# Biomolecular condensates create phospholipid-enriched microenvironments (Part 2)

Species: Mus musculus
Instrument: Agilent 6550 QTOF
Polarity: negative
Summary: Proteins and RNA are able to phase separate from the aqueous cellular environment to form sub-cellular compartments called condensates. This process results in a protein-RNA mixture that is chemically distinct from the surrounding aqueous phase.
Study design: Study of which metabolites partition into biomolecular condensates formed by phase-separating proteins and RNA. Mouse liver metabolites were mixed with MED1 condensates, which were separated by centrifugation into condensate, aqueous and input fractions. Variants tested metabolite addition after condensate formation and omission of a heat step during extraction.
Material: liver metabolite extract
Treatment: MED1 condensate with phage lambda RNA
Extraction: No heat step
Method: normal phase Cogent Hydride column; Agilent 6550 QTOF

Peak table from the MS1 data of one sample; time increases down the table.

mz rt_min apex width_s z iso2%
455.109 1.75 3.9e4 9 - -
1037.595 1.75 3.6e4 10 1 -
279.233 1.75 3.5e4 11 - -
1011.579 1.75 3.4e4 11 1 -
157.863 1.75 2.6e4 6 - -
790.379 1.75 1.9e4 6 - -
689.012 1.75 1.6e4 9 1 -
555.014 1.75 1.5e4 35 - -
625.016 1.75 1.4e4 9 - -
721.022 1.75 1.3e4 8 - -
801.026 1.75 1.2e4 7 - -
603.017 1.75 1.2e4 8 - -
685.019 1.75 1.2e4 9 - -
679.021 1.75 1.2e4 10 - -
747.024 1.75 1.2e4 7 - -
731.023 1.75 1.1e4 10 - -
767.024 1.75 1.1e4 6 - -
795.025 1.75 1.1e4 7 - -
783.026 1.75 1.1e4 10 - -
831.027 1.75 1.0e4 6 - -
471.007 1.77 1.3e4 10 - -
375.005 1.77 1.3e4 9 - -
539.015 1.77 1.2e4 9 - -
769.022 1.77 1.2e4 6 - -
739.022 1.77 1.1e4 10 - -
723.022 1.77 1.1e4 6 - -
807.026 1.77 1.1e4 5 - -
402.008 1.77 1.1e4 7 - -
226.002 1.78 1.2e4 8 - -
729.023 1.78 1.1e4 6 - -
819.028 1.78 1.1e4 6 - -
659.022 1.80 1.2e4 7 - -
844.330 1.80 1.1e4 5 - -
301.003 1.80 1.1e4 6 - -
242.988 1.82 3.0e4 24 - -
636.085 1.82 1.5e4 8 - -
196.986 1.82 1.2e4 8 - -
198.994 1.82 1.1e4 4 - -
140.984 1.83 2.6e4 18 - -
637.091 1.83 1.7e4 8 - -
389.051 1.85 1.5e4 12 - -
425.009 1.85 1.2e4 13 - -
658.042 1.85 1.1e4 4 - -
121.030 1.86 3.3e4 36 - -
674.038 1.86 2.8e4 30 - -
660.038 1.86 1.7e4 23 - -
126.905 1.86 1.6e4 30 - -
307.079 1.86 1.4e4 18 - -
361.997 1.88 4.0e4 42 - -
313.003 1.88 1.7e4 48 - -
363.002 1.88 1.7e4 30 - -
202.947 1.88 1.6e4 4 - -
451.011 1.88 1.4e4 69 - -
252.015 1.90 4.3e4 66 - -
355.051 1.90 3.2e4 13 - -
333.029 1.90 2.6e4 27 - -
1177.639 1.90 2.4e4 30 1 -
85.029 1.90 2.0e4 25 - -
431.010 1.90 1.7e4 77 - -
352.008 1.90 1.5e4 25 - -
323.002 1.90 1.3e4 21 - -
351.221 1.92 4.3e4 37 - -
473.027 1.92 4.0e4 27 1 -
57.034 1.92 4.0e4 29 - -
607.132 1.92 3.8e4 52 - -
449.099 1.92 2.6e4 39 - -
192.912 1.92 2.3e4 21 - -
326.025 1.92 1.9e4 43 - -
355.004 1.92 1.7e4 80 - -
289.272 1.92 1.6e4 10 - -
287.052 1.92 1.6e4 16 - -
270.004 1.92 1.5e4 20 - -
236.003 1.92 1.4e4 24 - -
236.999 1.92 1.4e4 46 - -
340.041 1.92 1.3e4 9 - -
196.905 1.93 3.0e4 46 - -
298.020 1.93 2.5e4 41 - -
311.169 1.93 2.5e4 45 - -
238.985 1.93 2.3e4 29 - -
304.029 1.93 2.2e4 7 - -
343.002 1.93 2.2e4 17 - -
91.040 1.93 1.9e4 14 - -
645.086 1.93 1.6e4 24 - -
472.029 1.93 1.5e4 15 - -
334.015 1.93 1.4e4 26 - -
390.017 1.93 1.4e4 20 - -
525.017 1.95 1.3e4 23 - -
365.008 1.95 1.3e4 38 - -
411.010 1.95 1.3e4 6 - -
435.083 1.97 2.5e4 37 - -
325.180 1.97 2.4e4 58 - -
331.018 1.97 1.9e4 7 - -
272.883 1.97 1.8e4 12 - -
469.007 1.97 1.8e4 72 - -
733.503 1.97 1.4e4 11 - -
314.015 1.97 1.4e4 19 - -
325.003 1.97 1.3e4 21 - -
101.024 1.97 1.3e4 9 - -
501.015 1.97 1.3e4 11 - -
847.363 1.98 2.4e4 26 - -
